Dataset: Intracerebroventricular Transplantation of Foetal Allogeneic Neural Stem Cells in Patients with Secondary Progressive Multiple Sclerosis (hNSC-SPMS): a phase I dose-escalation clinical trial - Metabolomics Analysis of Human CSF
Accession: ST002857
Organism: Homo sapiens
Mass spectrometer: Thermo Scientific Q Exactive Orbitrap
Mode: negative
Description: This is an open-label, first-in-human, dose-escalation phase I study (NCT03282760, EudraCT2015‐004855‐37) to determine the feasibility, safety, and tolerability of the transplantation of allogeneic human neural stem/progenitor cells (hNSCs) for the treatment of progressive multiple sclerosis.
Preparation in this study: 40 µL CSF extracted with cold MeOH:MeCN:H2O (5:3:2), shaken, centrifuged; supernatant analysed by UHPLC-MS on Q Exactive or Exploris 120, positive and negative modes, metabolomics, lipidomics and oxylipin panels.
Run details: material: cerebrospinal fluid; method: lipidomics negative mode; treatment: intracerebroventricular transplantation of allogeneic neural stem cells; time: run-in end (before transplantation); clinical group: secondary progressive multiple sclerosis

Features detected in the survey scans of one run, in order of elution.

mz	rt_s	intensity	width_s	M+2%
308.1982	47	8.2e3	3	-
226.1084	47	7.8e3	7	-
263.0128	47	7.6e3	3	-
463.0120	48	7.7e3	5	-
227.0936	48	1.2e4	21	-
366.0341	48	7.8e3	7	-
224.1037	49	1.2e4	33	-
150.0744	49	8.8e3	21	-
208.0975	49	6.5e3	4	-
201.1240	49	8.6e3	6	-
244.1554	49	8.3e3	2	-
303.1829	49	7.1e3	2	-
152.9672	49	1.6e4	5	-
243.0357	49	1.5e4	8	-
231.1137	49	8.7e3	2	-
230.1300	49	8.6e3	6	-
128.0341	49	8.5e3	4	-
316.1779	49	8.0e3	8	-
209.0667	49	7.5e3	3	-
214.1891	49	7.1e3	3	-
317.1621	49	6.8e3	6	-
225.1354	50	9.0e3	3	-
197.1177	50	7.8e3	11	-
160.0871	50	1.3e4	39	-
294.1462	50	1.1e4	18	-
219.0884	50	1.0e4	29	-
133.0760	50	9.2e3	15	-
133.0396	51	2.1e4	72	-
238.8701	51	2.0e4	28	-
274.1313	51	8.5e3	8	-
221.0666	51	8.3e3	4	-
133.0508	51	7.2e3	3	-
146.0713	51	2.8e4	52	-
276.1718	51	1.1e4	33	-
246.1357	51	8.7e3	9	-
343.1915	52	2.6e4	7	-
166.9742	52	8.1e3	8	-
433.2234	52	3.1e4	7	-
253.8662	52	9.7e3	15	-
298.1774	52	9.5e3	3	-
155.0704	52	7.7e3	5	-
215.1398	52	7.7e3	13	-
177.0769	52	3.6e4	9	-
201.9404	52	8.9e3	14	-
190.0617	52	7.9e3	5	-
183.1132	53	8.6e4	112	-
149.0710	53	8.1e4	61	-
179.0818	53	4.6e4	67	-
134.0348	53	1.7e4	41	-
200.9032	53	1.2e4	34	-
243.1349	53	1.1e4	33	-
185.1288	53	1.1e4	25	-
272.1408	53	9.5e3	17	-
230.0934	53	9.3e3	23	-
242.1510	53	7.8e3	7	-
226.0287	53	7.7e3	3	-
171.0668	53	2.6e4	41	-
146.0813	53	1.1e4	44	-
187.1081	53	9.4e3	32	-
434.2266	53	9.4e3	5	-
137.0345	53	8.3e3	8	-
136.0392	53	7.6e3	3	-
265.1308	53	7.2e3	5	-
226.1559	54	9.6e3	23	-
231.1137	54	8.7e3	6	-
255.1251	54	8.3e3	6	-
237.1437	54	8.0e3	3	-
200.1732	54	9.8e3	5	-
257.1406	54	8.7e3	7	-
200.0929	54	7.7e3	18	-
372.0660	54	7.3e3	4	-
210.0880	55	8.7e3	5	-
186.0666	55	8.6e3	3	-
288.1820	55	8.5e3	6	-
229.1192	55	6.7e3	4	-
242.8729	55	1.2e4	19	-
221.0929	55	9.3e3	14	-
221.0666	55	8.5e3	5	-
671.0996	55	8.0e3	9	-
240.8706	56	3.0e4	36	-
232.1201	56	9.8e3	26	-
172.0872	56	8.0e3	5	-
257.1760	56	7.8e3	2	-
213.0776	56	6.9e3	2	-
204.9035	56	3.2e4	44	-
207.0881	56	8.8e3	9	-
301.1443	56	7.8e3	2	-
197.1178	56	6.6e3	7	-
197.0927	57	3.5e4	96	-
324.1931	57	9.9e3	5	-
232.1553	57	9.3e3	18	-
307.1779	57	7.8e3	8	-
284.9909	57	7.4e3	6	-
191.1013	57	8.9e3	21	-
189.0663	57	7.6e3	9	-
245.1296	57	7.1e3	3	-
298.1773	57	7.9e3	2	-
303.1829	58	8.0e3	8	-
143.0452	58	6.6e4	44	-
179.1182	58	1.0e4	33	-
